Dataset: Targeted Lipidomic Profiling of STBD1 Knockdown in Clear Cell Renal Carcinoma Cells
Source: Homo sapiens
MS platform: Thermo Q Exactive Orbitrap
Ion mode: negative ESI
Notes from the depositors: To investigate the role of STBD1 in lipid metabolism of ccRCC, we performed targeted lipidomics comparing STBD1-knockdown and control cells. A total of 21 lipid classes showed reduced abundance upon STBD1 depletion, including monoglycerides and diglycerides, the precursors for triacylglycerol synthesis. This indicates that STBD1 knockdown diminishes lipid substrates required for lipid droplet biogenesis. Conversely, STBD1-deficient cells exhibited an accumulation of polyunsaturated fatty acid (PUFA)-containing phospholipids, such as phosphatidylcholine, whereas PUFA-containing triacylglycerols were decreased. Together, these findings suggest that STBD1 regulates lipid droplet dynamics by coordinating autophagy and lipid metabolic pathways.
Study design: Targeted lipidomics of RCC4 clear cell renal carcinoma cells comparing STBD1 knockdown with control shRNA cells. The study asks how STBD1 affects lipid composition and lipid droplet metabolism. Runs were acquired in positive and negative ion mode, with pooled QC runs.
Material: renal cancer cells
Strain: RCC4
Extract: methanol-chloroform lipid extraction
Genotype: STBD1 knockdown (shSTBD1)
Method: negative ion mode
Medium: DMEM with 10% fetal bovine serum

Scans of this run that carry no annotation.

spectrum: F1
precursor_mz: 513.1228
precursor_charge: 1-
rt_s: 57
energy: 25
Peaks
115.919:100%
116.927:26%
100.932:24%
513.122:15%
//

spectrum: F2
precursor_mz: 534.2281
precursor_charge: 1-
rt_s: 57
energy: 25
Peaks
158.975:100%
115.920:84%
100.932:33%
132.176:15%
86.036:14%
97.090:14%
92.892:13%
220.010:12%
//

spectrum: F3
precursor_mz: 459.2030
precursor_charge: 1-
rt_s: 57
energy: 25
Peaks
206.897:100%
102.955:54%
222.871:52%
456.421:45%
247.170:38%
//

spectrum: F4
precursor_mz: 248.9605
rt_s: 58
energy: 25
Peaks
112.984:100%
//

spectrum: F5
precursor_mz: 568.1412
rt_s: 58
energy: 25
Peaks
99.924:100%
498.135:77%
524.192:7%
434.195:5%
190.117:5%
168.959:5%
//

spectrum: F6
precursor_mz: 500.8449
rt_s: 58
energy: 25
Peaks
112.984:100%
97.479:28%
158.395:12%
439.387:12%
145.983:11%
86.345:11%
//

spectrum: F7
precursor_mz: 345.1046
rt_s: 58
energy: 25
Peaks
115.919:100%
239.040:94%
299.098:89%
146.922:88%
90.932:65%
116.919:55%
100.931:45%
116.927:37%
102.932:32%
102.955:27%
//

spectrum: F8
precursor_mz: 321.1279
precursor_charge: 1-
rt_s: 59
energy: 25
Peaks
287.141:100%
243.150:68%
275.138:55%
321.130:49%
116.927:29%
164.071:25%
131.016:23%
//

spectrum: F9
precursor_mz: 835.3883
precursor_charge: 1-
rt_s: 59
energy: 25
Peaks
835.388:100%
439.193:10%
133.065:5%
85.028:2%
208.845:1%
567.241:1%
701.316:1%
507.221:1%
97.028:1%
189.091:1%
698.711:1%
132.010:1%
//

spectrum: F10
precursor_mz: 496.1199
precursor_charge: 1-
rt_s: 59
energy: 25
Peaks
496.120:100%
99.924:7%
116.927:6%
115.919:5%
100.932:3%
232.134:1%
493.404:1%
//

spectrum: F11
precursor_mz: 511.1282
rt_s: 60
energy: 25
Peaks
113.925:100%
98.938:29%
114.933:25%
115.919:15%
274.885:14%
511.135:9%
100.932:6%
290.861:5%
153.880:5%
450.058:5%
106.858:5%
//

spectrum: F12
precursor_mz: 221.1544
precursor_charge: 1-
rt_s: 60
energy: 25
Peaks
221.154:100%
207.139:1%
//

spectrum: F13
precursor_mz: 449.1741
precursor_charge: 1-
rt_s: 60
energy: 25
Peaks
112.984:100%
181.212:60%
236.749:57%
//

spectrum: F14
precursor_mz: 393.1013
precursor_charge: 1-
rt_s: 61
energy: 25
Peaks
393.102:100%
171.946:39%
99.925:23%
116.927:16%
320.072:8%
336.029:5%
375.090:3%
100.932:3%
310.240:3%
104.952:2%
//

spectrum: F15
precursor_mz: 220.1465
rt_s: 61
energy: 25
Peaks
220.147:100%
175.941:1%
168.128:1%
179.150:1%
88.046:1%
//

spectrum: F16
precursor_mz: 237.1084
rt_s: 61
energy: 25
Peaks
237.109:100%
193.120:7%
219.098:4%
99.924:2%
97.930:2%
178.910:2%
103.918:1%
115.919:1%
//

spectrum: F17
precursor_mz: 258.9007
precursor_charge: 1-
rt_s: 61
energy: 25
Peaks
200.858:100%
99.924:20%
//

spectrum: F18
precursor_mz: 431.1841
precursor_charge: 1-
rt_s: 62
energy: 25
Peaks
158.975:100%
431.189:75%
252.210:50%
152.161:50%
//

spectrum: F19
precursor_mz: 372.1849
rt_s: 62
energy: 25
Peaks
115.919:100%
100.932:34%
116.927:22%
372.183:9%
//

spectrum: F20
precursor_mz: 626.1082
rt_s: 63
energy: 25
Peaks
558.121:100%
229.951:44%
606.107:28%
85.062:21%
324.000:20%
158.974:20%
//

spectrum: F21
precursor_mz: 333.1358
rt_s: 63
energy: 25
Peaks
265.148:100%
112.984:67%
134.893:15%
242.951:6%
196.869:6%
96.958:5%
271.295:5%
324.759:5%
//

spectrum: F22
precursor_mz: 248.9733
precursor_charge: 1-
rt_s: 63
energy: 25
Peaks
248.973:100%
112.984:2%
//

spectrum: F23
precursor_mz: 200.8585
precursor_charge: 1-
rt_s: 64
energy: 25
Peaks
200.859:100%
99.924:19%
115.919:1%
//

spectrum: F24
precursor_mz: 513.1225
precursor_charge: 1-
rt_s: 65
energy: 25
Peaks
115.919:100%
100.932:32%
116.927:29%
513.124:16%
196.954:5%
361.038:5%
//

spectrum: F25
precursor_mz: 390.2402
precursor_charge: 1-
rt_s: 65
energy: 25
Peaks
390.240:100%
97.476:8%
97.482:4%
238.341:3%
245.031:3%
134.744:3%
128.506:3%
178.558:3%
81.232:3%
//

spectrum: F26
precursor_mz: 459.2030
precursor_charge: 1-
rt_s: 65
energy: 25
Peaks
92.656:100%
115.920:94%
82.938:91%
119.657:91%
97.384:87%
97.475:81%
89.398:77%
80.868:73%
//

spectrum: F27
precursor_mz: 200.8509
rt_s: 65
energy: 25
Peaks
99.924:100%
//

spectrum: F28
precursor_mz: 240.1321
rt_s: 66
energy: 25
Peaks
196.142:100%
99.925:36%
100.924:24%
197.857:12%
155.066:12%
200.850:11%
240.133:10%
224.028:8%
//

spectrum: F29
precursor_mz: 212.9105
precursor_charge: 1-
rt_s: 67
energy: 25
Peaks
118.923:100%
212.910:94%
145.061:17%
125.096:5%
169.123:5%
115.919:5%
112.983:4%
//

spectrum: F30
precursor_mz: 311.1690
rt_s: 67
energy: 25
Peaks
311.169:100%
174.956:10%
115.919:8%
158.975:4%
149.096:4%
298.826:4%
146.960:3%
//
